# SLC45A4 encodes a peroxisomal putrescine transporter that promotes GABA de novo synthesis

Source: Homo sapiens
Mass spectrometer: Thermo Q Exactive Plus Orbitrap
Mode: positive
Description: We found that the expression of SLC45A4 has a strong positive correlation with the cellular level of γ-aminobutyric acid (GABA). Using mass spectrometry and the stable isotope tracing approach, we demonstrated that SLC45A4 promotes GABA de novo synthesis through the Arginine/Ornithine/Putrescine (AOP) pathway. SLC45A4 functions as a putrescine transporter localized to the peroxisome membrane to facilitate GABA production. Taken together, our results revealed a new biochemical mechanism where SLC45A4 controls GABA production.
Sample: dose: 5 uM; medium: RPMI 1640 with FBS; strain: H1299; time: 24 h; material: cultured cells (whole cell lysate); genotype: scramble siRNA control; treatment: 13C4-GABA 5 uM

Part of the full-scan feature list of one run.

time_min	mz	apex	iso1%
6.74	564.908	1.5e5	-
6.74	844.985	7.3e4	-
6.75	304.007	1.6e5	-
6.75	522.922	1.6e5	-
6.75	333.955	1.3e5	-
6.75	444.960	1.2e5	-
6.75	493.896	1.1e5	-
6.75	730.893	1.0e5	-
6.75	575.898	9.6e4	-
6.75	490.941	8.2e4	-
6.75	576.017	7.9e4	-
6.75	633.936	7.7e4	-
6.75	81.045	7.4e4	-
6.75	263.984	3.0e5	-
6.75	615.910	2.6e5	-
6.75	105.027	1.7e5	-
6.75	104.959	1.7e5	-
6.75	438.942	1.3e5	-
6.75	282.949	1.3e5	-
6.75	602.947	1.2e5	-
6.75	250.177	1.2e5	-
6.75	107.967	1.2e5	-
6.75	187.078	1.2e5	-
6.75	534.897	8.0e4	-
6.76	466.979	2.1e5	-
6.76	400.902	1.7e5	-
6.76	626.908	1.5e5	-
6.76	438.916	1.4e5	-
6.76	519.967	1.3e5	-
6.76	628.884	1.3e5	-
6.76	356.912	1.1e5	-
6.76	872.915	9.9e4	-
6.76	720.917	9.4e4	-
6.76	572.942	8.2e4	-
6.76	413.265	2.4e5	31
6.76	646.911	1.8e5	-
6.76	482.905	1.2e5	-
6.76	547.940	1.1e5	-
6.76	520.919	1.1e5	-
6.76	189.969	1.0e5	-
6.76	330.968	1.0e5	-
6.76	422.884	9.9e4	-
6.76	135.003	9.8e4	-
6.76	602.920	9.3e4	-
6.76	484.884	9.3e4	-
6.76	338.107	7.9e4	-
6.76	164.033	7.2e4	-
6.77	330.008	2.9e5	-
6.77	460.923	2.7e5	-
6.77	144.927	2.5e5	-
6.77	266.974	1.1e5	-
6.77	399.177	1.1e5	-
6.77	648.890	8.8e4	-
6.77	184.889	8.2e4	-
6.77	240.975	7.6e4	-
6.77	239.977	1.3e5	-
6.77	393.297	1.3e5	-
6.77	462.902	1.2e5	-
6.77	274.936	1.1e5	-
6.77	546.882	1.0e5	-
6.77	370.947	5.2e4	-
6.78	378.920	2.9e5	-
6.78	167.168	1.7e5	-
6.78	380.899	1.6e5	-
6.78	323.002	1.4e5	-
6.78	331.208	1.2e5	-
6.78	363.954	9.9e4	-
6.78	358.918	8.6e4	-
6.78	340.881	7.9e4	-
6.78	105.061	6.0e4	-
6.78	299.109	3.0e5	-
6.78	318.899	2.9e5	-
6.78	274.910	2.8e5	-
6.78	713.060	1.1e5	-
6.78	211.959	8.7e4	-
6.78	302.144	7.8e4	-
6.79	248.004	2.7e5	-
6.79	450.948	1.6e5	-
6.79	239.088	1.1e5	-
6.79	340.035	9.1e4	-
6.79	738.999	7.8e4	-
6.79	213.109	6.9e4	-
6.79	658.977	6.8e4	-
6.79	573.017	3.1e5	-
6.79	289.031	2.2e5	-
6.79	631.058	2.1e5	-
6.79	655.019	1.8e5	-
6.79	281.951	1.3e5	-
6.79	737.021	1.2e5	-
6.79	425.041	1.2e5	-
6.79	384.042	1.1e5	-
6.79	492.992	1.1e5	-
6.79	656.997	1.0e5	-
6.79	258.043	9.7e4	-
6.79	576.975	9.1e4	-
6.79	380.027	8.9e4	-
6.79	449.003	7.1e4	-
6.79	241.973	6.8e4	-
6.79	678.980	6.1e4	-
6.80	174.149	2.4e5	-
6.80	551.036	2.3e5	-
6.80	233.078	2.0e5	-
6.80	469.032	1.5e5	-
6.80	471.010	1.1e5	-
6.80	301.034	8.8e4	-
6.80	583.103	8.1e4	-
6.80	168.099	6.6e4	-
6.80	300.028	5.8e4	-
6.80	363.996	5.2e4	-
6.80	302.040	3.1e5	-
6.80	258.032	1.8e5	-
6.80	140.068	1.1e5	-
6.80	574.995	1.1e5	-
6.80	554.994	1.1e5	-
6.80	649.001	6.3e4	-
6.80	217.019	6.3e4	-
6.80	625.040	5.9e4	-
6.80	198.951	4.9e4	-
6.81	367.000	2.5e5	-
6.81	553.014	1.8e5	-
6.81	412.969	1.6e5	-
6.81	543.038	1.3e5	-
6.81	260.030	1.2e5	-
6.81	556.972	1.1e5	-
6.81	326.001	1.1e5	-
6.81	343.039	1.1e5	-
6.81	494.972	8.4e4	-
6.81	218.025	7.8e4	-
6.81	501.028	6.3e4	-
6.81	410.990	2.9e5	-
6.81	157.083	1.7e5	-
6.81	445.057	1.2e5	-
6.81	212.935	8.5e4	-
6.81	193.131	7.4e4	-
6.81	558.951	7.2e4	-
6.81	135.022	7.1e4	-
6.81	319.020	6.0e4	-
6.82	453.147	3.1e5	-
6.82	336.089	1.8e5	-
6.82	501.101	1.8e5	-
6.82	332.073	1.5e5	-
6.82	292.092	1.2e5	-
6.82	321.986	8.4e4	-
6.82	366.121	8.0e4	-
6.82	302.049	6.0e4	-
6.82	609.043	5.1e4	-
6.82	142.051	3.0e5	-
6.82	298.024	2.8e5	-
6.82	250.070	2.6e5	-
6.82	350.969	2.3e5	-
6.82	408.308	2.1e5	-
6.82	180.067	1.8e5	-
6.82	487.195	1.6e5	-
6.82	569.198	1.3e5	-
6.82	253.079	9.2e4	-
6.82	370.137	8.0e4	-
6.82	270.110	7.5e4	-
6.82	335.082	7.2e4	-
6.82	225.109	6.7e4	-
6.82	607.064	5.9e4	-
6.82	577.086	5.9e4	-
6.82	315.177	5.8e4	-
6.82	525.062	5.8e4	-
6.82	414.269	5.3e4	-
6.83	295.084	2.7e5	-
6.83	155.015	2.4e5	-
6.83	292.081	9.6e4	-
6.83	587.062	9.5e4	-
6.83	421.077	9.5e4	-
6.83	262.112	9.4e4	-
6.83	535.149	9.0e4	-
6.83	585.083	7.1e4	-
6.83	252.073	6.3e4	-
6.83	254.095	6.0e4	-
6.83	135.016	2.0e5	-
6.83	220.046	1.1e5	-
6.83	256.014	9.6e4	-
6.83	503.080	9.2e4	-
6.83	251.067	5.2e4	-
6.83	300.113	5.1e4	-
6.83	611.023	5.1e4	-
6.84	363.055	2.5e5	23
6.84	443.059	2.3e5	-
6.84	307.005	1.4e5	-
6.84	105.027	7.7e4	-
6.84	145.097	7.0e4	-
6.84	270.042	7.0e4	-
6.84	464.307	5.1e4	-
6.84	377.087	1.9e5	-
6.84	183.691	1.3e5	-
6.84	262.039	1.1e5	-
6.84	115.619	1.0e5	-
6.84	589.041	8.7e4	-
6.84	411.136	7.8e4	-
6.84	479.106	6.7e4	-
6.84	459.090	6.3e4	-
6.84	101.116	5.0e4	-
6.85	216.116	2.5e5	-
6.85	219.031	1.1e5	-
6.85	237.018	9.5e4	-
6.85	263.146	8.2e4	-
6.85	591.020	7.7e4	-
6.85	216.128	6.3e4	-
6.85	237.994	6.0e4	-
6.85	527.041	5.2e4	-
6.85	238.993	4.2e4	-
6.86	339.074	1.1e5	-
6.86	505.059	1.0e5	-
6.86	235.993	8.5e4	-
6.86	401.048	7.6e4	-
6.86	477.107	5.2e4	-
6.86	247.140	2.6e5	-
6.86	133.074	2.1e5	-
6.86	495.084	1.4e5	-
6.86	231.254	1.2e5	-
6.86	165.138	9.5e4	-
6.86	298.033	8.9e4	-
6.86	479.326	8.4e4	-
6.86	97.084	7.8e4	-
6.86	259.070	6.8e4	-
6.86	315.002	6.1e4	-
6.86	243.998	5.0e4	-
6.86	327.850	4.6e4	-
6.86	266.173	4.1e4	-
6.87	136.103	2.3e5	-
6.87	413.081	1.6e5	-
6.87	397.104	1.0e5	-
6.87	126.022	9.7e4	-
6.87	445.039	8.7e4	-
6.87	189.073	6.5e4	-
6.87	200.050	5.9e4	-
6.87	235.012	5.1e4	-
6.87	529.132	4.4e4	-
6.87	80.948	4.4e4	-
6.87	211.012	2.7e5	-
6.87	91.441	1.8e5	-
6.87	232.999	1.2e5	-
6.87	175.180	8.2e4	-
6.87	213.013	5.1e4	-
6.87	134.070	4.5e4	-
6.87	365.052	3.9e4	-
6.87	224.018	3.5e4	-
6.88	211.017	1.0e5	-
6.88	177.067	9.0e4	-
6.88	380.036	5.6e4	-
6.88	315.101	1.8e5	-
6.88	159.185	1.3e5	-
6.88	327.349	8.5e4	-
6.88	257.056	7.7e4	-
6.88	187.191	6.0e4	-
6.88	234.995	5.3e4	-
6.88	232.657	5.0e4	-
6.88	223.173	3.6e4	-
6.89	175.119	1.4e5	-
6.89	130.123	8.2e4	-
6.89	91.059	7.8e4	-
6.89	231.083	3.8e4	-
6.89	133.069	3.0e5	-
6.89	337.022	1.5e5	-
6.89	257.099	8.4e4	-
6.89	78.956	7.4e4	-
6.89	309.096	6.0e4	-
6.89	252.044	5.6e4	-
6.89	535.076	3.7e4	-
6.89	131.081	3.4e4	-
6.90	218.094	1.7e5	-
6.90	275.048	1.6e5	-
6.90	107.120	1.1e5	-
6.90	290.102	9.2e4	-
6.90	114.066	7.5e4	-
6.90	233.037	6.2e4	-
6.90	205.068	5.9e4	-
6.90	249.075	3.9e4	-
6.90	332.182	3.5e4	-
6.90	330.072	3.5e4	-
6.90	371.070	3.3e4	-
6.90	240.076	2.3e5	-
6.90	455.291	1.8e5	-
6.90	201.047	7.1e4	-
6.90	437.223	6.9e4	-
6.90	160.181	4.8e4	-
6.91	204.226	1.3e5	-
6.91	134.117	9.9e4	-
6.91	130.142	4.7e4	-
6.91	253.066	4.3e4	-
6.91	204.123	3.8e4	-
6.91	296.023	5.6e4	-
6.91	141.138	4.3e4	-
6.93	154.645	1.5e5	-
6.93	101.071	1.1e5	-
6.93	419.274	9.7e4	-
6.93	237.088	4.5e4	-
6.93	158.096	3.9e4	-
6.93	513.155	3.6e4	-
6.93	124.112	7.5e4	-
6.93	444.378	4.1e4	-
6.94	116.071	2.3e5	-
6.94	147.162	1.3e5	-
6.94	456.294	5.3e4	-
6.94	316.102	3.5e4	-
6.94	155.643	6.5e4	-
6.94	84.081	6.1e4	-
6.94	216.629	4.4e4	-
6.94	409.192	4.0e4	-
6.94	198.951	3.9e4	-
6.95	335.094	1.5e5	-
6.95	419.025	4.0e4	-
6.95	176.152	1.1e5	-
6.96	255.019	4.0e4	-
6.96	234.071	1.6e5	-
6.96	203.622	7.9e4	-
6.96	217.110	6.1e4	-
6.96	371.197	5.0e4	-
6.96	178.035	3.6e4	-
6.97	158.165	1.6e5	-
6.97	193.045	9.1e4	-
6.97	225.997	8.3e4	-
6.97	484.996	4.7e4	-
6.97	325.143	3.4e4	-
6.97	115.131	3.7e4	-
6.98	163.641	4.3e4	-
6.98	147.080	3.5e4	-
6.99	219.017	6.9e4	-
6.99	351.068	3.3e4	-
6.99	177.105	7.0e4	-
6.99	80.050	4.2e4	-
7.00	175.001	1.4e5	-
7.00	183.011	4.8e4	-
7.00	184.971	4.7e4	-
7.00	240.999	1.1e5	-
7.00	193.116	6.0e4	-
7.00	327.851	3.9e4	-
7.00	292.007	3.3e4	-
7.01	125.025	6.1e4	-
7.01	127.123	4.6e4	-
7.01	186.043	1.2e5	-
7.01	188.103	6.2e4	-
7.01	226.072	6.0e4	-
7.01	76.076	3.4e4	-
7.02	157.974	1.0e5	-
7.02	185.045	9.0e4	-
7.02	163.968	6.8e4	-
7.02	176.996	5.9e4	-
7.02	125.107	3.8e4	-
7.02	189.970	3.4e4	-
7.02	90.105	3.2e4	-
7.03	162.642	9.2e4	-
7.03	102.034	3.4e4	-
7.03	100.087	7.7e4	-
7.03	322.989	5.9e4	-
7.03	364.016	4.1e4	-
7.04	208.990	1.1e5	-
7.04	154.005	9.4e4	-
7.04	227.069	8.7e4	-
7.04	85.077	7.1e4	-
7.04	142.134	5.5e4	-
7.04	139.018	5.2e4	-
7.04	325.143	3.3e4	-
7.04	204.995	2.9e5	-
7.04	223.008	2.1e5	-
7.04	112.112	2.0e5	-
7.04	196.619	8.9e4	-
7.04	286.942	7.7e4	-
7.04	282.013	6.8e4	-
7.05	201.026	2.3e5	-
7.05	158.996	2.3e5	-
7.05	106.086	1.9e5	-
7.05	198.989	1.8e5	-
7.05	206.991	1.5e5	-
7.05	373.015	1.1e5	-
7.05	404.992	5.4e4	-
7.05	278.956	4.5e4	-
7.05	159.970	4.3e4	-
7.05	571.931	3.6e4	-
7.05	206.077	2.3e5	-
7.05	92.071	8.3e4	-
7.05	332.039	4.0e4	-
7.05	189.018	3.2e4	-
7.06	338.967	1.5e5	-
7.06	73.085	1.5e5	-
7.06	158.972	6.5e4	-
7.06	97.992	4.9e4	-
7.06	112.978	4.8e4	-
7.06	245.042	4.1e4	-
7.06	334.018	3.3e4	-
7.06	199.039	1.5e5	-
7.06	146.092	1.1e5	-
7.06	379.993	5.2e4	-
7.06	407.064	4.9e4	-
7.06	489.067	4.7e4	-
7.06	473.090	3.7e4	-
7.07	185.021	2.8e5	-
7.07	260.044	1.5e5	-
7.07	339.017	6.2e4	-
7.07	323.039	5.7e4	-
7.08	202.056	1.0e5	-
7.08	204.015	7.9e4	-
7.08	177.007	6.8e4	-
7.08	203.995	3.8e4	-
7.08	142.035	1.9e5	-
